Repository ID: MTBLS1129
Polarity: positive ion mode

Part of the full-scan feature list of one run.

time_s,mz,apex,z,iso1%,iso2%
448,293.227,3.0e4,1,21,-
448,778.535,2.2e4,1,39,-
448,383.166,1.8e4,-,-,-
448,828.547,1.4e4,1,44,-
448,518.359,1.2e4,1,24,-
448,259.170,1.1e4,-,-,-
448,735.389,1.0e4,1,51,44
448,269.227,1.0e4,1,20,-
448,215.179,9.6e3,-,-,-
448,115.055,8.6e3,-,-,-
448,389.178,8.6e3,-,-,-
448,128.063,8.6e3,-,-,-
448,794.586,7.5e3,-,-,-
448,766.568,7.2e3,1,27,-
448,283.203,7.1e3,-,-,-
448,165.092,6.8e3,-,-,-
448,723.430,6.7e3,-,-,-
448,273.186,6.6e3,-,-,-
448,834.594,6.5e3,-,-,-
448,754.534,6.5e3,1,31,-
448,175.148,6.0e3,-,-,-
448,437.194,6.0e3,-,-,-
448,287.201,5.8e3,-,-,-
448,131.085,5.1e3,-,-,-
448,782.846,4.8e3,-,-,-
448,145.102,4.6e3,-,-,-
448,382.163,4.6e3,-,-,-
448,161.132,4.6e3,-,-,-
448,480.345,1.4e4,1,25,-
449,491.274,2.5e4,-,-,-
449,679.417,7.0e3,1,47,-
450,279.092,2.0e4,-,-,-
450,199.188,8.5e3,-,-,-
450,196.314,6.4e3,-,-,-
450,146.981,5.8e3,-,-,-
450,744.587,6.0e3,-,-,-
450,325.272,5.0e3,-,-,-
450,343.286,1.2e4,-,-,-
450,217.104,6.5e3,-,-,-
450,241.883,1.1e4,-,-,-
450,310.310,9.6e3,-,-,-
450,319.194,7.8e3,-,-,-
450,77.038,5.3e3,-,-,-
451,354.289,5.4e3,-,-,-
451,149.083,4.9e3,-,-,-
451,256.263,2.5e4,-,-,-
451,628.536,4.6e3,-,-,-
451,762.599,7.9e3,-,-,-
451,354.284,5.1e3,-,-,-
451,357.138,4.6e3,-,-,-
452,403.283,3.2e4,1,22,-
452,289.254,1.4e4,1,21,-
452,210.128,9.8e3,2,26,-
452,229.143,6.1e3,-,-,-
452,185.115,5.7e3,-,-,-
452,311.154,1.2e4,-,-,-
452,352.176,1.2e4,1,23,39
452,363.288,6.6e3,1,20,-
452,255.232,6.0e3,-,-,-
452,465.252,5.6e3,-,-,-
452,313.146,4.7e3,-,-,-
452,334.207,4.6e3,-,-,-
452,219.210,1.6e4,1,17,-
453,796.546,6.1e3,-,-,-
453,581.364,1.7e4,-,-,-
453,378.185,6.4e3,-,-,-
453,484.436,2.1e4,1,30,-
453,368.199,2.1e4,2,48,-
453,714.737,1.7e4,-,-,-
453,735.671,1.6e4,-,-,-
453,473.416,1.5e4,-,-,-
453,377.185,1.4e4,2,47,-
453,325.137,8.4e3,-,-,-
453,753.358,7.9e3,1,43,-
453,494.311,5.9e3,-,-,-
453,360.210,5.7e3,2,59,-
454,455.181,2.9e4,1,26,-
454,510.451,2.5e4,1,30,-
454,159.077,1.9e4,-,-,-
454,804.398,1.2e4,1,45,-
454,529.255,6.8e3,1,29,-
454,633.512,8.1e3,-,-,-
454,522.352,7.7e3,-,-,-
454,669.415,2.0e4,-,-,-
454,757.373,9.0e3,1,37,-
454,552.328,8.8e3,-,-,-
454,606.552,7.4e3,-,-,-
454,703.444,7.1e3,-,-,-
454,378.297,6.5e3,-,-,-
455,359.167,3.2e4,1,20,-
455,128.063,2.0e4,-,-,-
455,175.148,1.2e4,-,-,-
455,129.070,9.1e3,-,-,-
455,517.290,8.5e3,-,-,-
455,755.367,7.2e3,-,-,-
455,187.149,7.0e3,-,-,-
455,732.548,6.5e3,-,-,-
455,143.085,6.1e3,-,-,-
455,625.513,5.8e3,1,47,-
455,563.268,5.2e3,-,-,-
455,327.217,3.7e4,1,32,-
455,118.066,3.6e4,-,-,-
455,245.227,2.4e4,1,18,-
455,115.055,2.0e4,-,-,-
455,203.180,1.9e4,1,16,-
455,223.170,1.8e4,-,-,-
455,131.086,1.7e4,1,13,-
455,546.352,1.5e4,-,-,-
455,717.892,1.3e4,-,-,-
455,199.149,1.3e4,-,-,-
455,177.164,1.2e4,1,15,-
455,577.518,1.2e4,1,47,-
455,135.117,1.2e4,-,-,-
455,609.488,1.1e4,1,42,-
455,189.127,1.1e4,-,-,-
455,346.272,1.1e4,-,-,-
455,91.055,1.1e4,-,-,-
455,161.132,1.1e4,-,-,-
455,147.045,1.0e4,-,-,-
455,712.452,9.9e3,-,-,-
455,105.070,9.8e3,-,-,-
455,145.102,9.8e3,-,-,-
455,133.102,8.8e3,-,-,-
455,167.107,8.7e3,-,-,-
455,149.096,8.3e3,-,-,-
455,163.149,8.0e3,-,-,-
455,119.086,8.0e3,-,-,-
455,213.165,7.6e3,-,-,-
455,740.479,7.5e3,-,-,-
455,157.102,7.2e3,-,-,-
455,243.210,7.2e3,-,-,-
455,173.134,7.2e3,-,-,-
455,263.201,7.0e3,-,-,-
455,358.167,6.3e3,-,-,-
455,241.194,5.9e3,-,-,-
455,205.195,5.5e3,-,-,-
455,227.180,5.4e3,-,-,-
455,168.081,5.3e3,-,-,-
455,181.124,5.0e3,-,-,-
455,836.659,5.0e3,-,-,-
455,153.091,4.5e3,-,-,-
455,207.139,3.8e4,1,15,-
455,627.533,2.4e4,1,39,-
455,171.117,1.7e4,-,-,-
455,249.185,1.6e4,-,-,-
455,185.132,1.5e4,-,-,-
455,209.154,1.2e4,-,-,-
455,121.102,1.1e4,-,-,-
455,191.179,1.1e4,1,19,-
455,365.168,1.0e4,-,-,-
455,307.669,8.9e3,-,-,-
455,308.718,8.6e3,-,-,-
455,117.070,8.5e3,-,-,-
455,518.319,8.5e3,-,-,-
455,629.547,8.1e3,1,37,-
455,599.500,7.0e3,1,46,-
455,231.176,6.6e3,-,-,-
455,309.769,6.5e3,-,-,-
455,601.514,6.2e3,1,43,-
455,421.269,5.3e3,-,-,-
455,181.121,4.9e3,-,-,-
455,195.137,4.9e3,-,-,-
455,307.439,4.7e3,-,-,-
455,909.538,4.6e3,1,52,-
456,687.387,1.9e4,-,-,-
456,603.532,1.6e4,1,37,-
456,675.432,1.4e4,1,49,-
456,370.276,1.3e4,-,-,-
456,417.197,1.0e4,1,26,-
456,411.179,9.8e3,1,27,-
456,193.122,9.3e3,-,-,-
456,689.384,8.7e3,1,42,29
456,151.150,8.4e3,-,-,-
456,575.499,7.6e3,-,-,-
456,137.133,7.1e3,-,-,-
456,358.162,5.6e3,-,-,-
456,437.302,2.2e4,1,28,-
456,605.548,1.7e4,-,-,-
456,502.326,1.4e4,-,-,-
456,417.202,1.0e4,-,-,-
456,670.418,7.4e3,1,25,-
456,728.579,6.6e3,-,-,-
456,715.389,3.2e4,1,45,-
456,796.578,8.6e3,-,-,-
456,753.529,8.4e3,-,-,-
456,383.278,4.5e3,-,-,-
457,282.281,3.8e4,1,21,-
457,425.286,1.7e4,1,21,-
457,510.352,4.7e3,-,-,-
458,407.314,7.6e3,1,26,-
458,217.104,6.7e3,-,-,-
459,387.182,3.8e4,1,21,33
459,369.211,2.6e4,-,-,-
459,353.235,5.7e3,-,-,-
459,331.593,5.4e3,-,-,-
459,174.130,4.9e3,-,-,-
459,385.181,7.6e3,-,-,-
459,247.170,6.4e3,-,-,-
459,295.239,5.2e3,-,-,-
459,174.126,4.7e3,-,-,-
460,552.401,1.2e4,-,-,-
460,343.286,1.3e4,2,43,-
460,740.551,8.5e3,-,-,-
460,689.395,5.3e3,-,-,-
460,574.381,2.7e4,1,26,-
460,790.557,1.7e4,1,37,-
460,546.486,1.7e4,1,39,-
460,147.118,1.6e4,-,-,-
460,221.227,1.3e4,-,-,-
460,437.193,1.1e4,-,-,-
460,793.558,9.6e3,-,-,-
460,438.302,7.0e3,-,-,-
460,824.549,6.0e3,-,-,-
460,822.525,5.7e3,-,-,-
460,624.323,5.0e3,-,-,-
460,757.389,5.0e3,-,-,-
460,421.268,4.9e3,-,-,-
460,689.403,4.9e3,-,-,-
461,788.615,2.4e4,1,33,-
461,161.132,2.0e4,-,-,-
461,816.582,1.9e4,-,-,-
461,876.564,1.1e4,1,45,-
461,135.118,1.1e4,-,-,-
461,259.242,1.1e4,-,-,-
461,732.551,9.1e3,-,-,-
461,851.548,9.0e3,1,59,-
461,425.272,8.1e3,-,-,-
461,745.476,8.1e3,-,-,-
461,813.681,7.9e3,1,39,-
461,498.452,7.5e3,-,-,-
461,319.194,3.9e4,1,17,-
461,403.282,3.9e4,1,22,-
461,481.264,3.5e4,1,24,-
461,754.535,3.3e4,1,29,-
461,175.148,2.5e4,1,14,-
461,850.546,2.4e4,1,40,22
461,854.561,2.3e4,1,43,25
461,792.581,2.3e4,-,-,-
461,802.532,2.1e4,-,-,-
461,744.588,1.9e4,1,44,84
461,546.352,1.8e4,1,26,-
461,184.074,1.8e4,-,-,-
461,193.159,1.7e4,-,-,-
461,149.133,1.7e4,-,-,-
461,835.658,1.5e4,-,-,-
461,848.535,1.5e4,1,43,-
461,179.143,1.5e4,-,-,-
461,666.478,1.3e4,1,36,-
461,543.476,1.3e4,1,45,-
461,725.830,1.3e4,-,-,-
461,872.531,1.3e4,1,39,-
461,723.492,1.2e4,-,-,-
461,764.541,1.2e4,-,-,-
461,730.539,1.2e4,-,-,-
461,804.834,1.1e4,-,-,-
461,119.086,1.1e4,-,-,-
461,724.514,1.0e4,-,-,-
461,774.538,8.9e3,-,-,-
461,371.266,8.7e3,1,28,-
461,91.055,8.7e3,-,-,-
461,360.218,8.1e3,-,-,-
461,489.359,7.7e3,-,-,-
461,750.532,7.6e3,1,51,-
461,303.217,7.4e3,-,-,-
461,803.516,7.3e3,-,-,-
461,808.867,7.3e3,-,-,-
461,465.234,6.5e3,-,-,-
461,734.583,6.4e3,1,51,-
461,167.144,6.2e3,-,-,-
461,729.582,5.6e3,-,-,-
461,475.276,5.4e3,-,-,-
461,749.515,5.3e3,-,-,-
461,151.112,5.3e3,-,-,-
461,941.609,5.3e3,1,59,-
461,711.535,5.0e3,-,-,-
461,722.499,4.8e3,-,-,-
461,794.584,3.7e4,1,31,42
461,459.284,3.0e4,1,27,-
461,189.164,2.2e4,1,14,-
461,762.601,1.9e4,-,-,-
461,263.530,1.7e4,-,-,-
461,393.197,1.7e4,1,19,-
461,207.175,1.6e4,1,16,-
461,133.102,1.6e4,-,-,-
461,730.534,1.4e4,-,-,-
461,707.373,1.4e4,-,-,-
461,770.607,1.3e4,1,38,96
461,798.537,1.2e4,-,-,-
461,741.531,1.2e4,-,-,-
461,344.244,1.2e4,1,36,20
461,447.250,1.2e4,1,18,-
461,469.226,1.0e4,1,21,-
461,518.322,1.0e4,1,23,-
461,105.071,1.0e4,-,-,-
461,461.196,1.0e4,-,-,-
461,820.521,1.0e4,1,46,-
461,401.281,9.9e3,-,-,-
461,742.553,9.7e3,1,53,-
461,818.594,9.7e3,1,31,-
461,165.127,9.3e3,-,-,-
461,639.385,9.1e3,1,51,61
461,121.102,8.9e3,-,-,-
461,341.160,8.8e3,-,-,-
461,109.101,7.8e3,-,-,-
461,561.485,7.1e3,-,-,-
461,181.160,6.7e3,-,-,-
461,536.367,6.4e3,-,-,-
461,123.117,6.1e3,-,-,-
461,709.373,6.1e3,-,-,-
461,874.550,5.8e3,-,-,-
461,760.863,5.2e3,-,-,-
461,395.350,5.2e3,-,-,-
461,846.523,5.1e3,-,-,-
461,322.272,5.0e3,-,-,-
461,797.622,4.8e3,-,-,-
461,558.350,4.7e3,-,-,-
461,218.151,4.6e3,-,-,-
462,335.166,3.1e4,1,21,-
462,780.831,1.6e4,-,-,-
462,163.149,1.5e4,1,17,-
462,469.231,1.0e4,1,22,-
462,721.469,7.8e3,-,-,-
462,261.130,7.7e3,-,-,-
462,817.584,6.5e3,-,-,-
462,95.087,6.1e3,-,-,-
462,641.372,5.0e3,1,63,-
462,836.659,6.6e3,-,-,-
462,354.283,5.8e3,-,-,-
462,334.167,4.6e3,-,-,-
462,247.244,3.7e4,1,19,-
462,379.283,2.1e4,1,17,-
462,675.482,4.6e3,-,-,-
462,247.241,4.0e4,1,17,-
462,583.321,1.5e4,1,33,-
462,565.312,9.5e3,1,36,-
462,406.264,6.7e3,-,-,-
463,626.413,1.1e4,-,-,-
463,441.251,1.0e4,1,25,-
463,631.379,6.4e3,1,32,-
463,301.075,1.1e4,1,20,-
463,363.266,1.1e4,2,46,-
463,538.341,9.1e3,-,-,-
463,649.470,7.0e3,-,-,-
463,355.282,5.6e3,-,-,-
464,349.209,1.0e4,-,-,-
464,359.241,5.4e3,-,-,-
464,353.266,3.1e4,-,-,-
464,415.235,1.6e4,-,-,-
464,350.261,9.8e3,2,39,-
464,239.237,8.2e3,-,-,-
464,485.358,7.4e3,1,28,-
464,623.315,2.8e4,1,26,-
464,354.278,8.4e3,-,-,-
464,205.633,5.6e3,2,33,-
465,185.120,9.9e3,-,-,-
465,399.255,5.0e3,-,-,-
465,645.296,7.0e3,1,28,-
465,229.139,5.8e3,-,-,-
466,425.213,5.9e3,-,-,-
466,149.082,4.7e3,-,-,-
467,217.107,6.4e3,-,-,-
467,383.203,5.2e3,-,-,-
467,554.318,8.8e3,1,24,-
467,369.338,6.4e3,1,24,-
467,279.092,1.9e4,-,-,-
467,125.087,1.2e4,-,-,-
467,210.129,1.0e4,-,-,-
467,492.345,9.2e3,-,-,-
468,199.188,9.7e3,-,-,-
468,489.363,8.0e3,-,-,-
468,513.505,6.5e3,-,-,-
468,104.108,1.6e4,-,-,-
468,387.182,1.4e4,1,21,37
468,236.073,4.6e3,-,-,-
469,437.191,9.0e3,1,28,-
469,283.265,2.7e4,1,20,-
469,441.250,2.5e4,1,23,-
469,554.417,2.4e4,2,56,-
469,385.262,1.9e4,-,-,-
469,494.317,1.1e4,1,18,-
469,538.344,1.0e4,-,-,-
469,227.627,1.0e4,2,29,-
469,368.285,9.8e3,2,59,-
469,386.259,7.5e3,-,-,-
469,713.441,7.4e3,1,38,-
469,765.540,6.9e3,-,-,-
469,135.117,6.5e3,-,-,-
469,362.237,6.4e3,-,-,-
469,339.623,5.9e3,-,-,-
469,395.349,5.5e3,-,-,-
470,822.462,1.9e4,1,52,18
470,744.576,8.2e3,-,-,-
470,743.558,6.1e3,-,-,-
470,518.362,5.4e3,-,-,-
470,558.352,3.5e4,1,25,-
470,580.333,7.1e3,-,-,-
470,578.417,3.8e4,1,26,-
471,351.226,2.8e4,1,19,-
471,600.398,1.9e4,1,32,-
471,289.254,1.8e4,-,-,-
